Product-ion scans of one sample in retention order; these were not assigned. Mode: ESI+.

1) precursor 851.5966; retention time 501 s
(335.2193,31) / (539.3715,157) / (555.3683,31) / (571.3608,212) / (572.3640,27) / (598.3834,44) / (625.4466,34) / (653.4755,403) / (654.4788,68) / (681.4705,61) / (682.4781,268) / (699.4805,30) / (711.4807,62) / (721.5033,50) / (722.5095,58) / (733.5020,34) / (735.5168,23) / (751.5134,43) / (762.5056,32) / (763.5120,1000) / (777.5289,25) / (833.5903,505) / (834.5979,118)

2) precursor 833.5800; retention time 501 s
(480.2492,25) / (552.2738,187) / (553.2789,845) / (554.2837,1000) / (555.2871,190) / (800.5561,26) / (833.5854,228)

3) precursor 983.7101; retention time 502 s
(335.2184,51) / (653.4751,462) / (654.4787,190) / (655.4891,241) / (656.4939,44) / (669.4697,283) / (670.4735,215) / (671.4848,1000) / (672.4890,179) / (673.5001,137) / (684.4553,45) / (685.4633,338) / (686.4683,118) / (687.4798,322) / (701.4583,236) / (702.4628,157) / (703.4744,639) / (704.4781,84) / (741.4918,77) / (811.5714,126) / (829.5800,124) / (841.5782,56) / (843.5907,76) / (853.5892,181) / (854.6041,76) / (855.5884,140) / (856.5953,44) / (857.5892,112) / (867.5908,102) / (869.6102,44) / (871.6238,83) / (883.6252,166) / (895.6205,149) / (909.6364,45) / (965.7008,442) / (966.7054,151)

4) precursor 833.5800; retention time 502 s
(552.2736,156) / (553.2787,726) / (554.2831,1000) / (555.2868,364) / (635.4650,29) / (800.5557,29) / (833.5847,90)

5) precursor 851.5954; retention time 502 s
(335.2194,69) / (539.3713,322) / (540.3746,107) / (541.3458,35) / (555.3677,77) / (556.3710,30) / (567.4046,30) / (571.3608,476) / (572.3642,147) / (595.3214,31) / (599.3865,22) / (626.4464,21) / (627.4600,33) / (637.4813,52) / (653.4753,1000) / (654.4788,417) / (667.4551,25) / (668.4563,22) / (682.4760,101) / (683.4818,178) / (700.4841,26) / (711.4800,36) / (712.4849,44) / (721.5021,27) / (722.5078,131) / (723.5127,158) / (739.5123,30) / (740.5150,43) / (751.5130,38) / (752.5170,40) / (763.5118,142) / (764.5156,607) / (778.5323,25) / (833.5898,120) / (834.5941,444) / (835.6022,110)

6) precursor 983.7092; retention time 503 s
(653.4755,255) / (654.4789,171) / (655.4894,174) / (669.4706,158) / (670.4731,137) / (671.4853,680) / (672.4900,302) / (673.5001,96) / (685.4645,261) / (686.4674,139) / (687.4797,208) / (688.4843,96) / (701.4600,138) / (702.4647,91) / (703.4742,397) / (704.4781,171) / (706.3585,88) / (742.4929,84) / (811.5767,84) / (812.5737,176) / (830.5828,125) / (844.6000,90) / (853.5914,157) / (854.5949,247) / (855.5958,198) / (856.5979,233) / (866.6190,122) / (883.6245,85) / (884.6285,123) / (895.6233,217) / (896.6291,1000) / (897.6359,148) / (965.7017,272) / (966.7078,931) / (967.7141,166) / (983.7043,122)

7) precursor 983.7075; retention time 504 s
(653.4741,316) / (654.4770,150) / (655.4885,191) / (669.4709,186) / (670.4734,145) / (671.4848,947) / (672.4888,332) / (673.5012,109) / (685.4630,340) / (686.4683,141) / (687.4789,285) / (688.4832,101) / (701.4590,180) / (702.4637,118) / (703.4732,453) / (704.4779,139) / (741.4891,119) / (797.5834,107) / (811.5674,163) / (829.5779,114) / (843.5928,129) / (853.5837,436) / (854.5953,276) / (855.5935,381) / (856.5974,172) / (865.6161,114) / (866.6215,98) / (867.5912,109) / (871.6274,109) / (883.6237,208) / (884.6249,94) / (895.6233,635) / (896.6277,637) / (965.7015,1000) / (966.7070,778) / (983.7020,175)

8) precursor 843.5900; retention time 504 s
(333.2032,67) / (335.2190,176) / (515.3708,108) / (529.3471,94) / (531.3662,308) / (545.3411,179) / (547.3586,86) / (559.3254,96) / (561.3388,233) / (586.4538,70) / (587.3586,354) / (614.4839,67) / (615.4953,99) / (628.4624,64) / (629.4752,364) / (645.4700,71) / (654.4786,73) / (655.4901,620) / (656.4937,81) / (657.5054,90) / (671.4847,334) / (687.4821,70) / (697.5016,75) / (699.4794,126) / (701.4609,67) / (713.4629,828) / (714.5049,185) / (715.4764,103) / (717.4891,93) / (731.5043,72) / (743.5066,95) / (755.5060,767) / (769.5475,60) / (825.5844,1000) / (826.5881,157) / (843.5942,140)

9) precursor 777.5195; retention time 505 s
(335.2192,137) / (433.3074,1000) / (445.2929,47) / (463.2790,90) / (465.2976,127) / (495.2713,69) / (497.3600,57) / (524.3106,61) / (535.3024,66) / (537.3185,75) / (593.3403,79) / (594.3520,223) / (603.4005,132) / (605.4169,893) / (617.4207,112) / (631.4260,108) / (633.4104,236) / (645.4493,77) / (647.4155,55) / (648.4304,74) / (655.4902,100) / (659.4273,321) / (661.4433,119) / (677.4354,67) / (689.4373,522) / (689.5331,251) / (690.5351,324) / (703.4504,51) / (717.4573,183) / (718.5322,73) / (733.5355,52) / (741.5041,55) / (743.5219,62) / (758.5408,48) / (759.5134,696) / (760.5232,168)

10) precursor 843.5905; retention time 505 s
(319.2240,33) / (335.2195,66) / (515.3707,40) / (531.3668,110) / (545.3399,66) / (561.3384,89) / (585.4516,39) / (586.4539,43) / (587.3588,119) / (613.4803,38) / (614.4849,59) / (615.4980,32) / (628.4644,39) / (629.4756,130) / (655.4908,201) / (656.4958,37) / (657.4968,39) / (671.4866,114) / (673.4658,43) / (674.4731,63) / (687.4821,34) / (697.5029,47) / (699.4809,578) / (703.4734,54) / (713.4890,383) / (714.5079,107) / (715.4737,41) / (717.4921,91) / (731.5073,227) / (743.5072,58) / (755.5066,459) / (797.5831,40) / (824.5655,49) / (825.5849,1000) / (826.5903,41) / (843.5984,59)

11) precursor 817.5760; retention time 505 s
(333.2037,39) / (335.2187,75) / (461.3589,23) / (489.3561,41) / (505.3498,100) / (539.2611,26) / (560.3243,52) / (561.3369,212) / (627.4574,35) / (628.4618,71) / (629.4741,304) / (630.4775,60) / (645.4687,71) / (648.4556,31) / (656.4937,71) / (657.5033,59) / (661.4643,38) / (673.4641,740) / (674.5026,28) / (677.4609,30) / (687.4799,551) / (688.4878,224) / (689.4630,41) / (691.4744,79) / (699.4816,24) / (705.4901,135) / (717.4897,92) / (729.4896,401) / (743.5192,39) / (757.5597,54) / (771.5727,26) / (772.5701,28) / (773.5728,48) / (798.5472,38) / (799.5677,1000) / (800.5740,55)

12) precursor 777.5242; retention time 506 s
(335.2189,145) / (433.3073,1000) / (463.2785,59) / (465.2969,156) / (495.2710,65) / (497.3596,79) / (524.3099,121) / (537.3166,81) / (593.3408,112) / (594.3517,282) / (603.4005,145) / (605.4168,950) / (608.4036,55) / (617.4196,135) / (630.5045,54) / (631.4319,123) / (631.5108,57) / (633.4100,217) / (645.4489,95) / (647.3931,60) / (648.4330,195) / (655.4895,92) / (659.4269,270) / (661.4415,126) / (677.4359,77) / (689.4409,494) / (689.5248,436) / (690.5353,279) / (717.4821,187) / (718.5298,82) / (733.5391,54) / (741.5045,79) / (743.5223,67) / (758.5328,65) / (759.5129,820) / (760.5242,183)

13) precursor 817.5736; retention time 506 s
(335.2190,43) / (461.3600,20) / (489.3537,21) / (505.3508,60) / (561.3360,100) / (629.4749,154) / (630.4789,33) / (645.4697,40) / (647.4489,26) / (648.4559,37) / (656.4934,40) / (657.5042,34) / (661.4656,23) / (673.4647,621) / (677.4590,38) / (687.4805,394) / (688.4888,160) / (691.4755,107) / (705.4909,236) / (717.4901,51) / (729.4899,247) / (757.5605,30) / (771.5779,24) / (772.5722,33) / (798.5630,31) / (799.5688,1000) / (800.5739,42)

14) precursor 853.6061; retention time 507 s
(335.2195,83) / (499.2470,48) / (501.2262,40) / (539.3740,27) / (540.3753,32) / (541.3769,72) / (543.2430,35) / (543.3649,134) / (555.3706,31) / (557.3755,93) / (571.3632,63) / (572.3648,67) / (573.3771,355) / (574.2557,68) / (575.2629,1000) / (576.2662,111) / (597.3394,159) / (597.4696,65) / (627.4600,148) / (628.4623,29) / (629.4731,43) / (637.4794,67) / (639.4939,31) / (653.4753,475) / (654.4787,182) / (655.4857,122) / (669.4700,132) / (713.4942,43) / (723.5181,44) / (724.5255,80) / (725.4892,75) / (741.5268,49) / (753.5268,50) / (797.5911,29) / (835.5983,99) / (836.6058,44)

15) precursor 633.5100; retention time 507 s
(301.2134,46) / (302.2170,44) / (303.2204,8) / (313.2734,13) / (314.2767,14) / (317.2085,6) / (317.2443,10) / (318.2124,13) / (319.2238,151) / (320.2274,149) / (321.2303,22) / (350.2668,19) / (374.2372,7) / (375.2499,142) / (376.2534,214) / (377.2567,37) / (433.3074,38) / (520.3589,17) / (614.5105,75) / (615.4042,5) / (615.5112,21) / (633.5096,1000)

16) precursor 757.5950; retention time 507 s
(451.2227,49) / (473.2038,119) / (477.2578,23) / (479.2495,29) / (501.3556,1000) / (529.3455,23) / (551.5035,123) / (573.4861,271) / (585.4533,22) / (654.4780,54) / (655.4824,20) / (669.5071,327) / (670.5106,348) / (671.4843,29) / (682.5400,21) / (683.5446,21) / (739.4861,23) / (757.5984,140)

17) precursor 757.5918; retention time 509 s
(451.2215,37) / (473.2034,95) / (479.2509,27) / (479.3734,22) / (501.3546,1000) / (502.3581,64) / (529.3428,21) / (551.5030,136) / (573.4848,242) / (574.4891,21) / (585.4507,26) / (669.5073,28) / (670.5095,255) / (671.5219,60) / (683.5415,22) / (757.5956,30)

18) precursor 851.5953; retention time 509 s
(335.2193,97) / (539.3719,282) / (540.3749,130) / (541.3449,53) / (555.3681,117) / (556.3692,56) / (557.3750,36) / (567.4032,78) / (571.3606,491) / (572.3640,234) / (573.3763,35) / (575.2627,330) / (595.3217,48) / (599.3854,42) / (627.4590,84) / (637.4800,102) / (638.4848,45) / (653.4751,1000) / (654.4787,552) / (655.4882,59) / (667.4537,35) / (682.4753,139) / (683.4813,289) / (700.4845,40) / (711.4800,62) / (712.4838,122) / (722.5061,41) / (723.4811,270) / (724.4838,854) / (725.4920,70) / (763.5115,46) / (764.5153,302) / (797.5897,49) / (833.5894,78) / (834.5936,495) / (835.6015,154)

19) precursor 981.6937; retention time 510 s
(653.4753,124) / (654.4803,32) / (667.4539,39) / (669.4704,214) / (670.4733,82) / (671.4854,52) / (682.4357,30) / (683.4460,45) / (685.4640,86) / (699.4416,66) / (701.4592,125) / (741.4910,45) / (780.5889,59) / (795.5751,56) / (796.5828,31) / (811.5698,57) / (812.5770,57) / (825.5837,35) / (837.5849,42) / (841.5795,54) / (851.5781,184) / (852.6030,50) / (853.5809,179) / (855.5942,64) / (863.6010,83) / (865.5894,58) / (869.6078,39) / (875.6007,61) / (881.6099,71) / (892.6017,40) / (893.6105,1000) / (907.6225,54) / (945.6780,47) / (962.6763,45) / (963.6890,568) / (964.6939,30)

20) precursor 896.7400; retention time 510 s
(317.2079,39) / (319.2236,226) / (599.4992,48) / (611.4636,98) / (613.4789,445) / (614.4819,44) / (639.4943,1000) / (640.4980,108) / (896.7375,710)

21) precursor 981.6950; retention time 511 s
(335.2184,54) / (351.2137,84) / (651.4633,45) / (653.4745,583) / (654.4793,51) / (655.4891,164) / (667.4529,110) / (668.4579,46) / (669.4699,1000) / (670.4738,132) / (671.4829,252) / (682.4328,55) / (683.4465,152) / (684.4501,46) / (685.4640,429) / (687.4783,80) / (699.4413,193) / (700.4433,50) / (701.4589,659) / (712.4886,48) / (795.5736,63) / (796.5830,61) / (811.5724,44) / (813.5832,47) / (825.5827,74) / (841.5764,57) / (851.5916,434) / (852.6075,42) / (853.5851,257) / (855.5934,348) / (865.5784,60) / (869.6064,82) / (881.6095,137) / (893.6103,558) / (907.6249,50) / (963.6883,431)

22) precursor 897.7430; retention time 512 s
(319.2243,77) / (320.2277,28) / (321.2398,112) / (577.5189,37) / (595.4722,31) / (597.4878,81) / (598.4918,25) / (599.5013,118) / (600.5046,41) / (601.5161,28) / (613.4802,167) / (614.4838,76) / (615.4951,357) / (616.4996,73) / (617.4539,256) / (618.4579,108) / (619.4697,591) / (620.4733,240) / (639.4960,28) / (640.4999,108) / (641.5104,1000) / (642.5148,239) / (897.7535,124)

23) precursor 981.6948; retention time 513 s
(653.4759,356) / (654.4799,256) / (655.4913,234) / (669.4707,459) / (670.4748,342) / (671.4865,423) / (673.5047,135) / (685.4656,308) / (686.4693,142) / (687.4803,161) / (699.4407,94) / (701.4603,528) / (702.4644,226) / (703.4749,137) / (741.4893,99) / (782.6079,95) / (797.5879,123) / (811.5717,116) / (813.5879,106) / (837.5890,94) / (851.5981,125) / (852.5919,289) / (853.5831,697) / (854.5903,183) / (855.5950,555) / (856.5986,209) / (857.5978,92) / (865.6138,116) / (867.5962,123) / (883.6234,107) / (893.6107,127) / (894.6153,723) / (895.6223,999) / (963.6903,105) / (964.6942,630) / (965.7023,1000)

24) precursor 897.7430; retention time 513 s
(319.2250,93) / (320.2283,40) / (321.2404,109) / (577.5208,39) / (595.4743,37) / (597.4894,87) / (598.4931,35) / (599.5023,134) / (600.5063,61) / (601.5165,46) / (612.4708,22) / (613.4818,182) / (614.4855,142) / (615.4964,385) / (616.5004,114) / (617.4538,320) / (618.4582,142) / (619.4706,736) / (620.4744,322) / (621.4775,58) / (639.4973,83) / (640.5005,254) / (641.5114,1000) / (642.5157,344) / (643.5236,83) / (897.7539,395)

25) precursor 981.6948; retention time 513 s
(653.4758,320) / (654.4799,132) / (655.4943,71) / (667.4536,72) / (669.4714,494) / (670.4741,193) / (671.4850,126) / (683.4471,92) / (685.4668,211) / (686.4709,66) / (699.4422,123) / (701.4603,305) / (702.4627,118) / (712.4877,98) / (739.4765,91) / (795.5751,105) / (796.5812,120) / (809.5714,72) / (812.5780,68) / (813.5848,111) / (841.5780,74) / (851.5883,396) / (852.5999,246) / (853.5845,298) / (854.5848,150) / (855.5956,294) / (856.5968,135) / (863.6021,94) / (865.5887,92) / (881.6092,139) / (882.6135,68) / (893.6118,1000) / (894.6148,636) / (907.6229,67) / (963.6895,755) / (964.6934,504)

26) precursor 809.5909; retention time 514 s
(319.2244,30) / (513.3554,414) / (514.3594,37) / (525.3548,113) / (527.3316,47) / (528.3376,60) / (529.3447,470) / (603.5354,30) / (625.5172,109) / (626.5204,40) / (635.4662,20) / (636.4683,85) / (637.4800,1000) / (638.4836,38) / (750.5128,38)

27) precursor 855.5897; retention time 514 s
(335.2189,153) / (542.3931,124) / (543.3647,960) / (559.4073,96) / (561.3771,72) / (571.3633,93) / (572.3651,174) / (573.3682,221) / (575.2613,143) / (576.2659,323) / (577.2688,187) / (599.3557,998) / (599.4957,275) / (611.4655,95) / (629.4753,1000) / (639.4956,151) / (653.4753,135) / (654.4794,72) / (655.4906,406) / (656.4940,362) / (657.5008,130) / (670.4750,80) / (671.4857,130) / (686.4745,70) / (715.4754,83) / (725.4988,229) / (726.5039,496) / (727.5015,86) / (742.5325,104) / (743.5138,122) / (744.5101,120) / (745.5156,82) / (755.5068,95) / (767.5068,247) / (809.5895,90) / (837.5849,390)

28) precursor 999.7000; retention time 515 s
(655.4908,254) / (669.4722,98) / (671.4871,200) / (685.4650,108) / (686.4987,101) / (687.4846,204) / (701.4636,115) / (717.4521,188) / (727.5162,127) / (813.5815,117) / (825.5984,127) / (827.5995,702) / (828.6043,113) / (839.5977,204) / (851.5688,134) / (853.6149,195) / (855.5963,314) / (869.5756,698) / (870.5854,138) / (871.5793,273) / (873.6051,127) / (881.6108,544) / (882.6154,111) / (883.6127,226) / (887.6169,89) / (899.6187,178) / (911.6177,969) / (912.6206,156) / (925.6351,201) / (939.6520,635) / (940.6575,107) / (953.6650,136) / (963.6904,147) / (965.7034,137) / (981.6971,1000) / (982.7004,243)

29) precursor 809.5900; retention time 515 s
(317.2088,29) / (319.2242,36) / (513.3556,456) / (514.3588,53) / (525.3548,183) / (527.3320,69) / (528.3381,96) / (529.3424,469) / (603.5350,43) / (611.4660,28) / (625.5173,175) / (626.5199,62) / (635.4651,38) / (636.4685,149) / (637.4800,1000) / (697.5020,20) / (750.5127,67)

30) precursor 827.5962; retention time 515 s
(335.2194,250) / (459.2718,34) / (461.2512,55) / (515.3712,401) / (516.3745,29) / (517.3901,32) / (519.3655,52) / (529.3491,124) / (531.3671,42) / (544.3318,27) / (545.3449,675) / (546.3479,41) / (547.3583,95) / (571.3607,359) / (613.4811,21) / (627.4592,21) / (629.4753,459) / (630.4795,21) / (639.4953,166) / (653.4760,28) / (654.4792,39) / (655.4904,1000) / (656.4929,48) / (687.4813,33) / (699.4805,40) / (715.5126,151) / (717.4915,203) / (727.5135,44) / (760.4864,66) / (809.5907,285) / (810.5970,23)

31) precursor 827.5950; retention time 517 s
(335.2191,241) / (461.2509,28) / (515.3707,340) / (516.3726,21) / (519.3646,30) / (529.3493,113) / (531.3647,40) / (545.3444,667) / (546.3484,32) / (547.3589,67) / (571.3605,238) / (629.4749,314) / (639.4948,146) / (653.4739,25) / (654.4795,39) / (655.4899,1000) / (656.4934,41) / (687.4796,37) / (699.4800,44) / (713.4943,24) / (715.5118,79) / (717.4909,126) / (727.5106,51) / (760.4852,49) / (809.5898,236)

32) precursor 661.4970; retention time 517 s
(319.2244,30) / (321.2350,22) / (335.2191,438) / (349.2346,392) / (377.2623,28) / (391.2453,490) / (405.2249,24) / (405.2621,257) / (408.2849,44) / (433.3065,23) / (489.3552,110) / (491.3701,76) / (492.3786,50) / (507.3654,1000) / (519.3599,22) / (521.3809,331) / (531.4020,75) / (532.4103,264) / (533.3811,87) / (535.3851,65) / (547.3964,102) / (549.4127,36) / (561.4125,176) / (572.4011,21) / (573.4126,410) / (575.4022,21) / (587.4282,26) / (601.4826,42) / (614.4822,60) / (615.4959,30) / (628.4899,44) / (629.4788,77) / (631.4906,710) / (643.4913,628) / (644.4982,156) / (661.5003,897)

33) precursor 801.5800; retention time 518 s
(335.2195,237) / (489.3560,236) / (490.3595,24) / (517.3882,74) / (544.3318,31) / (545.3450,838) / (546.3439,58) / (613.4811,33) / (627.4595,20) / (628.4633,35) / (629.4748,1000) / (630.4784,78) / (661.4665,40) / (673.4659,30) / (687.4811,28) / (701.4965,49) / (714.5385,23) / (715.5486,110) / (743.5479,25) / (783.5724,61) / (801.5697,64)

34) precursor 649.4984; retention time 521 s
(198.0497,43) / (211.0573,125) / (267.1199,33) / (282.1430,84) / (295.1510,111) / (309.1666,36) / (321.2394,47) / (334.2473,98) / (335.2513,53) / (337.1979,35) / (337.2346,141) / (351.2137,44) / (365.2292,44) / (393.2607,98) / (394.2680,326) / (395.2715,151) / (407.2761,310) / (408.2797,141) / (421.2915,69) / (435.3079,51) / (449.3245,64) / (463.3391,58) / (477.3543,674) / (478.3588,628) / (479.3667,160) / (495.3650,120) / (496.3691,76) / (507.3646,740) / (508.3681,384) / (521.3801,352) / (522.3839,124) / (533.3800,469) / (534.3837,331) / (631.4896,1000) / (632.4930,952) / (649.5037,207)

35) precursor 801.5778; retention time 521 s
(335.2194,203) / (447.2874,28) / (489.3560,238) / (490.3589,45) / (505.3507,28) / (517.3882,86) / (543.3290,51) / (544.3322,109) / (545.3451,816) / (612.4684,21) / (613.4799,66) / (627.4589,47) / (628.4632,121) / (629.4747,1000) / (630.4808,26) / (661.4667,59) / (687.4803,35) / (701.4962,46) / (783.5751,160) / (801.5817,68)

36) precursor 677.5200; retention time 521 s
(321.2397,29) / (322.2435,22) / (335.2192,250) / (336.2226,203) / (337.2343,48) / (338.2378,32) / (377.2668,34) / (378.2695,39) / (391.2455,219) / (392.2487,280) / (393.2567,37) / (394.2645,20) / (420.2848,20) / (421.2882,29) / (503.3708,21) / (504.3747,77) / (505.3806,67) / (506.3860,16) / (521.3806,30) / (522.3848,105) / (523.3875,61) / (533.3814,25) / (534.3844,79) / (535.3920,29) / (536.4001,50) / (547.3955,17) / (548.4001,77) / (560.3995,21) / (561.4095,20) / (562.4157,46) / (576.4319,49) / (616.4597,29) / (620.4943,18) / (658.5102,145) / (659.5140,62) / (677.5249,1000)

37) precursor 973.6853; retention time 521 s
(629.4758,174) / (645.4735,98) / (661.4648,87) / (693.4706,67) / (701.4962,134) / (717.4541,163) / (743.5408,65) / (787.5670,66) / (799.5695,150) / (801.5839,1000) / (802.5866,130) / (811.5919,59) / (813.5826,112) / (827.6000,194) / (828.6044,57) / (829.5810,285) / (830.5864,65) / (843.5966,125) / (847.5925,70) / (855.5954,558) / (856.6011,122) / (857.6103,155) / (867.5948,74) / (873.6060,120) / (883.6555,67) / (885.6047,750) / (886.6076,128) / (899.6217,133) / (913.6370,568) / (914.6409,83) / (927.6522,68) / (937.6729,88) / (938.6798,106) / (939.6873,132) / (955.6830,717) / (956.6870,147)

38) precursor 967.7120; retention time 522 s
(335.2197,50) / (353.2304,44) / (613.4432,44) / (637.4805,187) / (638.4841,32) / (653.4758,158) / (654.4792,115) / (655.4901,469) / (656.4943,41) / (657.5103,38) / (669.4697,714) / (670.4733,177) / (671.4847,1000) / (672.4902,112) / (673.4969,57) / (683.5323,47) / (685.4467,73) / (685.5583,64) / (686.4685,125) / (687.4794,512) / (688.4846,33) / (795.5746,42) / (796.5815,31) / (813.5861,147) / (814.5887,115) / (827.5975,42) / (837.5978,61) / (839.6151,43) / (855.6209,69) / (857.5934,40) / (867.6324,92) / (879.6276,48) / (880.6347,86) / (921.7618,46) / (949.7070,174) / (950.7148,133)

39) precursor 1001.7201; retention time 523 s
(595.4306,190) / (655.4907,78) / (671.4877,92) / (673.5042,114) / (687.4799,146) / (689.4962,108) / (699.4405,104) / (717.4528,366) / (718.4584,88) / (719.4700,103) / (741.4906,101) / (759.5012,217) / (798.5952,93) / (827.5950,126) / (828.6013,97) / (829.6009,255) / (841.5906,83) / (845.6107,77) / (853.5802,237) / (855.6063,86) / (857.6026,95) / (871.5886,1000) / (872.5922,142) / (873.6094,203) / (875.6179,137) / (883.6196,203) / (885.6045,184) / (901.6295,95) / (913.6324,781) / (914.6384,152) / (927.6428,87) / (941.6709,209) / (955.6827,88) / (965.7009,117) / (983.7087,568) / (984.7175,127)

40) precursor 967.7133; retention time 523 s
(335.2193,58) / (353.2294,55) / (613.4449,55) / (637.4797,184) / (639.4902,33) / (653.4750,151) / (654.4788,119) / (655.4897,541) / (656.4940,41) / (657.5074,38) / (669.4697,876) / (670.4733,197) / (671.4842,1000) / (672.4893,116) / (673.4986,63) / (683.5306,53) / (685.4438,61) / (685.5576,65) / (686.4684,115) / (687.4786,494) / (795.5797,32) / (813.5850,86) / (814.5879,84) / (827.5975,43) / (837.6020,61) / (838.6215,47) / (839.6114,61) / (855.6251,96) / (856.6296,52) / (857.5962,38) / (867.6299,87) / (879.6295,51) / (880.6355,128) / (921.7651,36) / (949.7077,171) / (950.7130,172)

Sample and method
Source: Aspergillus sp. 3G and Phellinus noxius
Mass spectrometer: LTQ Orbitrap Elite
Preparation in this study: Coculture extract analysed by LC-MS/MS on an LTQ Orbitrap Elite in positive mode.
Method: positive mode, LTQ Orbitrap Elite
Strain: 3G
Treatment: co-culture with Phellinus noxius
Dataset: Aspergillus 3G cocultured with Phellinus noxius
